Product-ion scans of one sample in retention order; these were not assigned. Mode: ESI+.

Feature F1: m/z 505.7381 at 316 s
<pre>
104.055(65)
110.074(41)
120.081(94)
183.147(57)
201.108(76)
217.133(61)
245.128(100)
271.102(94)
318.159(59)
365.211(55)
376.170(91)
391.700(65)
440.721(50)
505.735(50)
</pre>

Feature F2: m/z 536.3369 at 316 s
<pre>
98.062(18)
110.072(17)
116.069(23)
126.055(16)
169.140(29)
183.149(50)
197.126(20)
211.147(65)
213.122(42)
271.105(39)
308.202(67)
309.193(15)
337.216(15)
423.257(100)
</pre>

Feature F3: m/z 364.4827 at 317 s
<pre>
116.071(100)
136.077(14)
171.082(23)
173.053(11)
187.107(46)
189.086(18)
229.154(35)
251.158(14)
252.149(14)
283.132(11)
319.166(11)
323.135(13)
324.125(13)
350.100(13)
</pre>

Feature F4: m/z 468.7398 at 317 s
<pre>
110.072(7)
116.071(11)
127.088(4)
142.085(5)
169.095(3)
187.108(100)
188.111(11)
215.102(18)
251.149(9)
365.195(6)
366.212(5)
466.238(4)
</pre>

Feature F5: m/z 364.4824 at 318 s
<pre>
110.071(17)
116.070(100)
127.094(23)
170.078(15)
171.076(26)
187.106(80)
189.096(16)
215.109(33)
217.081(33)
229.154(44)
234.126(18)
251.146(15)
310.129(19)
324.136(21)
</pre>

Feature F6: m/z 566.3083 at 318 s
<pre>
169.134(94)
197.128(50)
329.188(20)
338.138(80)
339.137(19)
409.208(65)
410.208(21)
437.201(94)
438.204(21)
446.273(100)
446.773(38)
525.314(55)
526.330(18)
550.289(19)
</pre>

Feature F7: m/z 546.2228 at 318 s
<pre>
116.068(100)
189.088(53)
217.080(29)
229.152(65)
245.112(57)
247.106(27)
261.119(29)
396.151(29)
410.149(45)
432.158(60)
433.154(42)
488.690(26)
495.719(28)
524.229(25)
</pre>

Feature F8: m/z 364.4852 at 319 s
<pre>
116.071(100)
127.087(10)
136.072(14)
145.098(11)
171.074(24)
187.108(67)
217.076(18)
251.151(22)
273.102(12)
292.199(14)
324.146(12)
325.133(11)
337.068(11)
358.144(15)
</pre>

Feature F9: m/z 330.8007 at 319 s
<pre>
116.071(58)
127.083(24)
152.067(19)
169.097(21)
169.129(17)
187.107(100)
190.033(20)
229.148(16)
246.859(53)
264.878(41)
282.890(16)
289.090(16)
324.114(33)
329.115(28)
</pre>

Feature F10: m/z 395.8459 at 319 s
<pre>
102.053(17)
116.071(15)
169.133(15)
195.076(11)
213.083(12)
315.154(12)
315.823(100)
316.155(68)
316.831(10)
353.838(11)
375.178(36)
375.667(21)
376.173(12)
395.845(62)
</pre>

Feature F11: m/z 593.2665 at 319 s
<pre>
211.142(5)
227.091(5)
245.107(5)
261.120(6)
262.132(5)
281.150(5)
375.172(7)
378.202(20)
379.209(16)
473.251(6)
507.240(6)
561.939(7)
585.267(8)
593.273(100)
</pre>

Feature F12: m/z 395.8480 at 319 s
<pre>
167.083(6)
195.077(17)
213.088(10)
241.084(7)
315.159(6)
315.821(100)
316.158(42)
316.826(9)
319.143(7)
338.135(7)
374.175(8)
375.175(29)
375.671(15)
376.176(9)
</pre>

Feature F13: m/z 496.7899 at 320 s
<pre>
116.070(13)
120.077(21)
155.082(60)
183.148(13)
229.154(38)
231.172(23)
240.170(31)
268.164(100)
269.165(13)
318.159(14)
332.195(14)
339.239(58)
367.233(49)
427.258(17)
</pre>

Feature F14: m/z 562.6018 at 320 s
<pre>
116.067(9)
169.131(23)
197.131(9)
217.139(10)
329.194(13)
338.139(19)
409.207(34)
437.203(100)
438.202(14)
446.271(71)
446.776(18)
522.288(12)
525.316(32)
550.283(36)
</pre>

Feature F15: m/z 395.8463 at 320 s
<pre>
167.084(13)
169.135(11)
195.080(13)
213.090(14)
290.116(7)
315.160(9)
315.822(100)
316.155(64)
317.152(13)
352.829(9)
375.173(44)
375.671(11)
376.173(10)
395.849(50)
</pre>

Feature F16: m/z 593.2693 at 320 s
<pre>
169.127(4)
211.143(5)
245.110(4)
355.072(5)
375.171(11)
375.666(5)
378.199(6)
379.205(4)
473.233(9)
473.734(8)
584.277(8)
584.753(6)
585.268(6)
593.271(100)
</pre>

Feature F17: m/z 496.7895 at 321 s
<pre>
120.066(42)
155.080(39)
229.153(100)
230.162(13)
268.165(46)
269.168(14)
318.161(15)
318.666(13)
332.194(39)
332.701(19)
367.236(23)
427.256(37)
428.261(13)
453.248(21)
</pre>

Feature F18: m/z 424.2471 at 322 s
<pre>
116.071(5)
126.056(6)
169.132(17)
197.127(23)
211.143(6)
227.105(4)
245.114(100)
246.117(15)
294.182(5)
308.198(26)
309.203(4)
379.266(6)
405.249(8)
407.266(11)
</pre>

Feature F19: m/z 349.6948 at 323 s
<pre>
101.068(26)
116.071(100)
120.082(68)
126.052(44)
167.118(16)
183.153(17)
195.114(31)
209.092(23)
217.134(45)
227.105(23)
245.125(26)
342.181(41)
342.202(43)
343.185(17)
</pre>

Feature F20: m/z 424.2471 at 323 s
<pre>
148.058(3)
169.133(16)
183.149(4)
197.127(16)
211.145(7)
245.113(100)
246.115(12)
294.184(6)
308.197(19)
309.204(4)
379.277(6)
405.257(5)
407.262(14)
408.275(4)
</pre>

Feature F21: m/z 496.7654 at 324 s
<pre>
120.079(29)
155.082(23)
183.148(23)
211.142(46)
229.156(100)
245.128(42)
268.163(29)
318.159(24)
332.192(60)
358.212(23)
427.254(47)
440.220(31)
453.246(23)
496.766(24)
</pre>

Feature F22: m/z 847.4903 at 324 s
<pre>
169.135(26)
197.127(39)
245.114(100)
246.115(16)
294.186(28)
308.192(26)
379.266(22)
407.269(48)
441.232(46)
442.226(12)
504.324(19)
603.386(30)
748.421(32)
847.484(17)
</pre>

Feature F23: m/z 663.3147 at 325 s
<pre>
116.068(19)
150.058(15)
151.062(17)
157.095(28)
183.149(100)
185.091(15)
211.144(74)
212.144(23)
214.054(26)
215.056(14)
249.090(55)
318.178(37)
415.232(44)
416.238(27)
</pre>

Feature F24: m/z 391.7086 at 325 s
<pre>
116.072(46)
169.134(16)
183.148(38)
197.130(32)
211.143(18)
229.102(16)
245.110(100)
246.122(13)
261.119(13)
294.183(14)
311.187(13)
324.173(23)
329.177(15)
342.847(13)
</pre>

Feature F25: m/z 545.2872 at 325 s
<pre>
110.071(36)
147.078(30)
169.141(24)
183.145(48)
211.141(34)
244.133(22)
245.125(53)
422.231(28)
440.213(32)
487.806(30)
488.741(100)
489.252(55)
489.741(31)
489.779(32)
</pre>

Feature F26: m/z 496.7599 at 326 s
<pre>
120.067(30)
120.081(40)
183.150(51)
211.144(100)
217.133(84)
229.154(35)
245.129(77)
271.105(48)
318.158(45)
332.200(28)
358.215(26)
440.221(61)
440.717(34)
496.762(51)
</pre>

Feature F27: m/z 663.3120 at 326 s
<pre>
106.046(18)
120.083(25)
157.099(24)
168.083(18)
183.150(79)
184.152(18)
211.143(100)
214.064(21)
249.091(77)
318.177(56)
415.224(74)
416.231(26)
416.257(24)
566.398(21)
</pre>

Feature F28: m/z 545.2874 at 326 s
<pre>
110.072(14)
183.150(12)
195.117(8)
211.145(21)
217.138(8)
245.120(20)
308.199(10)
311.169(12)
368.210(13)
488.747(100)
488.830(16)
489.248(47)
489.738(9)
489.789(9)
</pre>

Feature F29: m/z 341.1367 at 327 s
<pre>
116.070(15)
120.080(25)
212.070(16)
213.067(100)
214.063(9)
218.084(7)
222.071(22)
224.080(7)
227.073(7)
237.071(7)
259.055(7)
269.102(10)
270.108(28)
279.115(16)
</pre>

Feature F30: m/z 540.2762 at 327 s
<pre>
116.071(100)
117.076(13)
200.136(21)
217.133(17)
245.116(21)
426.203(16)
427.203(11)
466.749(16)
467.250(31)
468.741(19)
468.785(16)
469.248(13)
473.752(13)
540.281(12)
</pre>

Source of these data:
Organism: Penicillium solitum
MS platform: compact
Preparation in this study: Cultures grown on Cheese Curd Agar, extracted with acetonitrile, analysed by LC-MS/MS on a Bruker compact instrument.
This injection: medium: Cheese Curd Agar; method: LC-MS/MS, Bruker compact; extract: acetonitrile; genotype: wild type
Title: 20200304 WT laeA P.solitum extracts
Accession: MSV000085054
